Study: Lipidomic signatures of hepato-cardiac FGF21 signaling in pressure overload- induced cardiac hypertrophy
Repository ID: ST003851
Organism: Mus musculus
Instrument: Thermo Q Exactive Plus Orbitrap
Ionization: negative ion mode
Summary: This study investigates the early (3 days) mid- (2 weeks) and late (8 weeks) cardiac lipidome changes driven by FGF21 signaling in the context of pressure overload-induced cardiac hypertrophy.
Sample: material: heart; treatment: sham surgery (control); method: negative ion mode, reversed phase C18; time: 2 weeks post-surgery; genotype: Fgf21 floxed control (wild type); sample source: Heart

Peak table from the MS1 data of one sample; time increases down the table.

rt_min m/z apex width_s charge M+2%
9.01 431.0162 6.8e4 7 - -
9.01 255.0062 6.3e4 30 - -
9.02 625.0500 7.1e4 40 - -
9.02 343.8535 6.4e4 23 - -
9.03 838.5613 1.9e5 23 - -
9.03 173.9250 1.8e5 41 - -
9.03 319.0025 1.0e5 38 - -
9.03 750.5662 9.6e4 9 - -
9.03 505.0120 7.8e4 27 - -
9.03 195.0065 7.4e4 29 - -
9.04 847.4424 2.2e5 11 1 -
9.04 850.5616 1.8e5 30 1 -
9.04 419.0330 1.1e5 33 - -
9.04 798.4401 1.1e5 10 1 -
9.04 455.0144 1.0e5 29 - -
9.04 745.5447 7.7e4 7 - -
9.05 1458.0908 1.2e5 10 - -
9.05 200.1184 1.1e5 40 - -
9.05 262.9951 1.1e5 33 - -
9.05 194.9234 7.5e4 33 - -
9.05 821.5670 7.4e4 16 - -
9.05 358.9957 7.2e4 67 - -
9.05 499.0408 6.3e4 12 - -
9.06 273.0169 1.3e5 31 - -
9.06 839.5644 1.2e5 18 1 -
9.06 834.5305 8.9e4 39 - -
9.07 918.5548 2.3e5 16 - -
9.07 417.0174 9.9e4 25 - -
9.07 257.0051 9.0e4 66 - -
9.07 298.9963 7.4e4 42 - -
9.07 305.0034 6.7e4 20 - -
9.07 846.4443 6.5e4 9 - -
9.08 872.5647 1.7e5 15 1 -
9.08 371.0153 1.0e5 28 - -
9.08 423.0083 9.2e4 37 - -
9.08 223.0194 9.0e4 11 - -
9.08 1459.0939 8.5e4 10 1 -
9.08 194.9877 8.2e4 35 - -
9.08 477.0183 7.3e4 75 - -
9.08 240.9905 6.8e4 36 - -
9.08 697.0497 6.4e4 15 - -
9.08 493.0497 6.4e4 15 - -
9.08 377.0250 6.3e4 16 - -
9.10 952.5081 2.3e5 17 - -
9.10 212.9971 9.4e4 5 - -
9.10 866.5929 9.3e4 17 1 -
9.10 353.0247 8.9e4 42 - -
9.10 320.9982 8.1e4 66 - -
9.10 230.9877 6.9e4 18 - -
9.10 531.0272 6.8e4 36 - -
9.10 824.5821 6.7e4 7 - -
9.10 591.0278 6.5e4 12 - -
9.11 762.5095 7.0e4 15 - -
9.11 287.0127 6.7e4 26 - -
9.11 639.0291 6.3e4 16 - -
9.12 834.5668 2.0e5 12 1 -
9.12 187.9772 9.8e4 31 - -
9.12 513.0362 7.1e4 29 - -
9.12 319.0390 6.9e4 17 - -
9.12 395.0154 6.8e4 41 - -
9.12 367.0205 6.6e4 17 - -
9.13 827.6288 1.6e5 7 1 -
9.13 206.9878 9.0e4 34 - -
9.13 389.0063 7.4e4 16 - -
9.13 842.5925 7.4e4 7 - -
9.13 271.0012 6.9e4 25 - -
9.13 661.0314 6.8e4 36 - -
9.14 818.5712 3.0e5 11 1 16
9.14 919.5579 1.4e5 18 - -
9.14 600.5047 1.3e5 8 - -
9.14 289.0118 9.9e4 39 - -
9.14 214.9930 9.5e4 30 - -
9.14 483.0455 8.2e4 38 - -
9.14 795.5520 8.1e4 21 - -
9.14 238.9945 7.5e4 36 - -
9.14 399.0268 6.8e4 12 - -
9.15 909.4590 2.1e5 7 1 -
9.15 259.0010 1.8e5 34 - -
9.15 839.6003 9.5e4 11 - -
9.15 509.0244 9.1e4 38 - -
9.15 565.0488 7.9e4 34 - -
9.15 569.0243 7.4e4 22 - -
9.15 363.0093 7.4e4 38 - -
9.15 207.0043 6.9e4 30 - -
9.15 279.0066 6.7e4 17 - -
9.17 187.0965 7.8e4 33 - -
9.17 536.5055 7.3e4 7 - -
9.17 297.1628 7.0e4 38 - -
9.18 572.4822 1.0e5 8 - -
9.18 333.0185 9.1e4 38 - -
9.18 255.0261 7.7e4 32 - -
9.18 471.0088 7.0e4 24 - -
9.19 348.9934 9.1e4 21 - -
9.19 537.0181 6.9e4 32 - -
9.19 169.0858 6.8e4 42 - -
9.19 473.0051 6.4e4 37 - -
9.20 222.9994 1.2e5 36 - -
9.20 547.0217 1.1e5 71 - -
9.20 435.0273 7.5e4 11 - -
9.20 385.0312 6.9e4 35 - -
9.21 862.5613 7.4e4 20 - -
9.21 597.0554 7.0e4 22 - -
9.21 216.9923 6.5e4 18 - -
9.21 1329.0530 6.5e4 4 - -
9.21 641.0249 6.3e4 13 - -
9.22 860.4550 2.7e5 7 1 -
9.22 281.0056 9.1e4 13 - -
9.22 248.9990 8.8e4 39 - -
9.22 395.0351 7.1e4 6 - -
9.22 587.0527 7.0e4 5 - -
9.22 547.0582 7.0e4 25 - -
9.22 581.0442 6.8e4 25 - -
9.22 393.0201 6.3e4 11 - -
9.22 587.0152 6.2e4 30 - -
9.24 433.0120 9.7e4 30 - -
9.24 212.9101 9.5e4 10 - -
9.24 481.0130 8.5e4 20 - -
9.24 169.0070 6.6e4 32 - -
9.25 245.0040 8.8e4 7 - -
9.25 212.9973 8.6e4 17 - -
9.25 258.9008 7.5e4 6 - -
9.25 299.0163 7.0e4 7 - -
9.25 571.0412 6.9e4 25 - -
9.25 567.0282 6.4e4 32 - -
9.26 363.0293 8.5e4 9 - -
9.26 633.0574 7.4e4 4 - -
9.26 783.0486 6.7e4 7 - -
9.26 545.0255 6.7e4 37 - -
9.27 938.4709 2.6e5 30 - -
9.27 766.5405 2.5e5 19 1 -
9.27 838.5964 1.5e5 12 - -
9.27 726.5361 1.0e5 14 - -
9.27 445.0320 9.3e4 29 - -
9.27 808.5507 8.8e4 11 - -
9.27 235.0030 7.7e4 13 - -
9.27 202.9964 6.6e4 5 - -
9.27 477.0379 6.5e4 10 - -
9.28 934.4298 1.1e5 11 - -
9.28 824.4541 9.3e4 8 - -
9.28 621.0380 9.3e4 20 - -
9.28 859.5306 8.8e4 12 - -
9.28 577.0317 7.7e4 35 - -
9.28 587.0354 6.7e4 9 - -
9.29 453.0186 8.6e4 31 - -
9.29 968.5692 8.3e4 7 - -
9.29 201.8580 8.1e4 11 - -
9.29 527.0349 7.6e4 13 - -
9.29 317.0068 7.1e4 17 - -
9.29 589.0319 6.9e4 12 - -
9.29 439.0034 6.7e4 10 - -
9.29 541.0311 6.5e4 11 - -
9.29 509.0440 6.4e4 35 - -
9.29 252.9905 6.3e4 40 - -
9.30 523.0403 9.4e4 22 - -
9.30 555.0290 8.6e4 8 - -
9.30 413.0256 7.6e4 25 - -
9.30 717.0580 6.6e4 5 - -
9.30 573.0569 6.3e4 7 - -
9.30 418.9962 6.2e4 8 - -
9.31 473.2830 8.2e4 42 - -
9.31 507.0281 8.0e4 4 - -
9.31 245.0041 7.7e4 4 - -
9.31 563.0530 6.8e4 24 - -
9.32 173.0020 8.1e4 16 - -
9.32 249.0189 7.3e4 9 - -
9.32 411.0100 7.0e4 36 - -
9.32 459.0478 7.0e4 4 - -
9.32 221.0036 6.8e4 43 - -
9.32 631.0418 6.4e4 7 - -
9.33 381.0197 1.1e5 8 - -
9.33 563.0159 9.4e4 21 - -
9.33 331.0227 9.2e4 12 - -
9.33 657.0566 8.5e4 15 - -
9.33 641.0453 8.4e4 12 - -
9.33 653.0448 7.1e4 14 - -
9.33 705.0567 6.4e4 4 - -
9.34 215.0091 2.3e5 119 - -
9.34 609.0387 9.9e4 17 - -
9.34 529.0306 8.9e4 5 - -
9.34 786.5472 8.4e4 6 - -
9.34 591.0473 7.2e4 13 - -
9.34 635.0538 7.1e4 22 - -
9.36 913.5826 1.4e5 5 - -
9.36 603.0473 9.8e4 8 - -
9.36 605.0263 8.0e4 10 - -
9.36 693.0389 8.0e4 8 - -
9.36 159.8925 6.4e4 4 - -
9.37 325.1846 1.2e5 5 - -
9.37 937.4331 1.1e5 8 - -
9.37 285.0004 8.4e4 5 - -
9.37 537.0391 7.3e4 7 - -
9.38 889.4753 2.1e5 18 - -
9.38 545.0261 8.8e4 6 - -
9.38 687.0303 6.8e4 11 - -
9.39 794.5710 2.7e5 12 1 -
9.39 399.0101 6.4e4 22 - -
9.40 535.0225 9.1e4 5 - -
9.40 349.0133 8.8e4 23 - -
9.40 431.0160 8.1e4 18 - -
9.41 789.8094 1.9e5 12 - -
9.41 804.5552 1.6e5 7 - -
9.41 941.4721 1.3e5 19 - -
9.44 802.6183 1.6e5 3 - -
9.44 339.2006 8.9e4 4 - -
9.44 197.7628 8.5e4 5 - -
9.45 791.2669 2.5e5 5 - -
9.45 419.2575 1.5e5 13 - -
9.45 747.5184 1.4e5 6 - -
9.45 790.8063 1.1e5 3 - -
9.46 495.0287 9.7e4 24 - -
9.47 858.5279 1.5e5 29 - -
9.47 435.0280 7.2e4 4 - -
9.48 267.0099 1.0e5 9 - -
9.48 201.8582 9.9e4 13 - -
9.49 795.5542 2.0e5 14 - -
9.49 577.0320 1.1e5 9 - -
9.49 381.0199 8.8e4 7 - -
9.49 933.4310 8.6e4 4 - -
9.49 187.9409 7.6e4 6 - -
9.49 539.0350 7.0e4 41 - -
9.51 477.0186 8.7e4 12 - -
9.52 746.7130 1.4e5 7 1 -
9.52 235.0031 9.0e4 4 - -
9.52 609.0386 8.9e4 19 - -
9.52 621.0386 6.7e4 11 - -
9.54 916.4817 2.7e5 5 1 -
9.54 875.4755 9.4e4 7 - -
9.54 317.0067 8.6e4 12 - -
9.54 671.0362 8.2e4 4 - -
9.54 477.0381 7.2e4 9 - -
9.54 605.0270 7.2e4 5 - -
9.54 391.2266 6.9e4 3 - -
9.54 443.0162 6.7e4 30 - -
9.54 171.0063 6.4e4 65 - -
9.55 465.0180 1.1e5 32 - -
9.56 701.5334 2.4e5 9 - -
9.56 774.5453 2.3e5 13 - -
9.56 417.0178 9.3e4 6 - -
9.56 463.0226 9.3e4 10 - -
9.56 698.5140 9.0e4 10 - -
9.56 509.0244 6.9e4 64 - -
9.56 629.0253 6.8e4 74 - -
9.56 465.0549 6.2e4 34 - -
9.57 848.4552 1.5e5 6 - -
9.57 736.5301 1.4e5 10 - -
9.57 399.0103 1.0e5 5 - -
9.57 413.0257 9.7e4 11 - -
9.57 1029.5385 9.3e4 9 - -
9.57 965.4842 9.1e4 4 - -
9.57 169.0858 7.8e4 12 - -
9.57 820.5865 6.5e4 8 - -
9.57 549.0377 6.4e4 25 - -
9.57 651.0286 6.3e4 201 - -
9.58 941.4739 1.8e5 11 - -
9.58 415.0216 1.1e5 66 - -
9.58 230.9882 1.0e5 14 - -
9.58 248.9991 7.8e4 35 - -
9.58 303.0076 7.2e4 11 - -
9.58 421.0122 7.2e4 60 - -
9.58 427.0214 7.2e4 35 - -
9.58 207.1383 6.8e4 33 - -
9.58 169.0070 6.5e4 33 - -
9.58 581.0248 6.4e4 33 - -
9.58 193.0861 6.3e4 11 - -
9.59 208.9836 7.0e4 7 - -
9.59 639.0483 6.5e4 6 - -
9.61 746.5144 8.4e4 35 - -
9.61 385.0114 7.1e4 41 - -
9.61 523.0403 6.8e4 41 - -
9.61 559.0215 6.5e4 32 - -
9.62 625.5168 2.6e5 7 1 -
9.62 283.0013 1.2e5 63 - -
9.62 929.4402 9.2e4 6 - -
9.62 479.0340 8.9e4 69 - -
9.62 289.0116 6.9e4 14 - -
9.62 475.0223 6.6e4 75 - -
9.62 521.0442 6.3e4 19 - -
9.62 445.0122 6.3e4 62 - -
9.62 772.5302 6.3e4 17 - -
9.63 676.5141 2.3e5 7 1 -
9.63 212.9101 1.4e5 10 - -
9.63 814.5979 1.3e5 10 1 -
9.63 906.6244 1.0e5 12 1 -
9.63 245.0041 9.3e4 7 - -
9.63 1003.5229 7.6e4 10 - -
9.65 763.5494 1.1e5 10 - -
9.65 267.0064 9.0e4 15 - -
9.66 897.4587 8.4e4 11 - -
9.67 515.0518 6.5e4 38 - -
9.68 762.5454 2.3e5 10 - -
9.68 850.5616 1.1e5 33 - -
9.68 772.5960 8.0e4 9 1 -
9.68 271.0013 6.2e4 32 - -
9.69 229.0090 9.2e4 68 - -
9.71 268.9858 7.8e4 58 - -
9.72 726.5464 1.0e5 10 - -
9.72 793.5799 6.5e4 11 - -
9.73 533.0425 8.6e4 66 - -
9.73 245.0042 8.2e4 7 - -
9.73 499.0209 7.2e4 67 - -
9.73 603.0478 6.2e4 82 - -
9.73 838.5974 1.3e5 12 1 -
9.73 159.8926 1.1e5 28 - -
9.73 194.9878 1.0e5 59 - -
9.73 847.5827 7.9e4 16 - -
9.73 240.9903 6.7e4 68 - -
9.74 945.5729 1.2e5 18 - -
9.74 792.5774 1.1e5 16 - -
9.74 212.9973 1.0e5 7 - -
9.74 487.0206 9.7e4 31 - -
9.74 301.0119 8.4e4 17 - -
9.74 220.9837 8.3e4 36 - -
9.74 215.0130 7.3e4 30 - -
9.74 459.0279 6.6e4 61 - -
9.74 597.0557 6.3e4 13 - -
9.74 381.0361 6.3e4 3 - -
9.75 353.0048 7.9e4 64 - -
9.75 217.0088 6.2e4 30 - -
9.77 980.5244 2.3e5 18 - -
9.77 273.0169 1.4e5 30 - -
9.77 771.5761 1.3e5 13 - -
9.77 162.8922 1.1e5 74 - -
9.78 387.0271 1.1e5 35 - -
9.78 661.0317 8.1e4 21 - -
9.78 216.9923 7.3e4 69 - -
9.78 399.0269 6.9e4 33 - -
9.78 467.0340 6.7e4 69 - -
9.78 451.0028 6.3e4 69 - -
9.79 351.0091 1.3e5 41 - -
9.79 820.5646 9.9e4 15 - -
9.79 383.0155 9.9e4 67 - -
9.79 156.8936 7.5e4 42 - -
9.79 619.0218 6.2e4 66 - -
9.80 778.5405 1.6e5 14 1 -
9.80 898.5810 1.5e5 17 1 -
9.80 245.0042 9.7e4 6 - -
9.80 257.0052 8.0e4 66 - -
9.80 537.0181 7.8e4 71 - -
9.80 587.0154 6.6e4 41 - -
9.81 978.5237 2.3e5 17 - -
9.81 305.0232 1.2e5 32 - -
9.81 255.0262 8.1e4 29 - -
9.81 449.0238 7.8e4 35 - -
9.81 274.9960 6.3e4 50 - -
9.82 770.5724 2.3e5 12 - -
9.82 173.9251 1.1e5 12 - -
9.82 519.0268 1.0e5 27 - -
9.82 455.0144 9.6e4 69 - -
9.82 865.4529 9.5e4 15 - -
9.82 201.9400 7.1e4 31 - -
9.82 194.9234 7.0e4 37 - -
9.83 944.5700 2.1e5 17 - -
9.83 170.9863 1.5e5 67 - -
9.83 981.5255 1.0e5 17 - -
9.83 579.0282 9.0e4 12 - -
9.83 401.0060 8.9e4 64 - -
9.83 180.9724 6.7e4 21 - -
9.83 433.0485 6.6e4 30 - -
9.83 547.0584 6.5e4 69 - -
9.83 317.0042 6.4e4 9 - -
9.83 381.0361 6.2e4 4 - -
9.84 241.0103 1.5e5 32 - -
9.84 188.9971 1.5e5 41 - -
9.84 152.9957 1.1e5 32 - -
9.84 333.0187 9.7e4 66 - -
9.84 197.0022 9.7e4 38 - -
9.84 301.0120 8.3e4 51 - -
9.84 399.0099 7.2e4 14 - -
9.84 379.0407 7.0e4 11 - -
9.84 571.0414 6.5e4 44 - -
9.85 437.0234 1.0e5 69 - -
9.85 212.9973 1.0e5 11 - -
9.85 230.9879 7.6e4 11 - -
9.85 365.0051 6.6e4 41 - -
9.86 340.8601 1.5e5 17 - -
9.86 323.0139 1.4e5 32 - -
9.86 321.0182 7.7e4 64 - -
9.86 403.0216 7.7e4 70 - -
9.86 277.0108 7.3e4 38 - -
9.86 286.9963 6.7e4 24 - -
9.86 320.9982 6.7e4 32 - -
9.86 821.5675 6.3e4 11 - -
9.87 223.0194 8.4e4 32 - -
9.87 335.0142 7.1e4 64 - -
9.87 185.0021 7.1e4 36 - -
9.87 563.0336 6.2e4 40 - -
9.88 259.0010 1.5e5 40 - -
9.88 565.0491 8.0e4 34 - -
9.88 303.0075 6.8e4 51 - -
9.88 224.9980 6.6e4 33 - -
9.88 527.0153 6.4e4 62 - -
9.88 545.0430 6.3e4 34 - -
9.89 245.0042 9.7e4 14 - -
9.89 289.0118 7.9e4 27 - -
9.89 358.9956 7.4e4 58 - -
9.89 207.0043 6.3e4 38 - -
9.89 236.9954 6.2e4 32 - -
9.90 341.8580 2.2e5 21 - -
9.90 186.9978 1.1e5 36 - -
9.90 206.9879 9.8e4 14 - -
